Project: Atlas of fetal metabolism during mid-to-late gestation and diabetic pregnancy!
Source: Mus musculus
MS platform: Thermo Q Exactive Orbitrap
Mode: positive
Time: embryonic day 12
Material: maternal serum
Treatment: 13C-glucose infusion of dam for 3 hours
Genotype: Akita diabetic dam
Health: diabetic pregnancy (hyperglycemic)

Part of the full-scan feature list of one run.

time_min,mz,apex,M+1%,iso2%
3.28,188.070,1.1e5,-,-
3.28,358.159,1.0e5,-,-
3.28,309.143,9.5e4,-,-
3.28,212.103,9.2e4,-,-
3.28,228.062,6.7e4,-,-
3.28,113.035,5.3e4,-,-
3.28,246.073,4.3e4,-,-
3.28,187.107,3.4e4,-,-
3.28,215.138,3.2e4,-,-
3.28,236.072,2.9e4,-,-
3.28,180.101,2.8e4,-,-
3.28,178.086,2.6e4,-,-
3.28,297.105,2.5e4,-,-
3.34,217.118,2.5e5,-,-
3.34,136.075,4.5e4,-,-
3.34,228.268,4.4e4,-,-
3.34,265.121,3.2e4,-,-
3.34,182.081,3.2e4,-,-
3.39,242.099,1.8e5,-,-
3.39,220.153,2.3e4,-,-
3.39,231.083,2.0e4,-,-
3.39,190.070,1.9e4,-,-
3.39,189.148,1.8e4,-,-
3.44,270.096,9.8e4,-,-
3.44,257.112,7.9e4,-,-
3.44,268.103,7.1e4,-,-
3.44,237.122,4.8e4,-,-
3.44,260.112,3.8e4,-,-
3.44,339.099,3.6e4,-,-
3.44,323.180,3.5e4,-,-
3.44,342.201,3.4e4,-,-
3.44,415.297,3.2e4,-,-
3.44,227.102,2.2e4,-,-
3.44,289.138,2.1e4,-,-
3.44,196.096,2.0e4,-,-
3.44,304.247,1.6e4,-,-
3.49,256.165,9.4e4,-,-
3.49,295.149,9.0e4,-,-
3.49,151.086,7.4e4,-,-
3.49,248.069,7.1e4,-,-
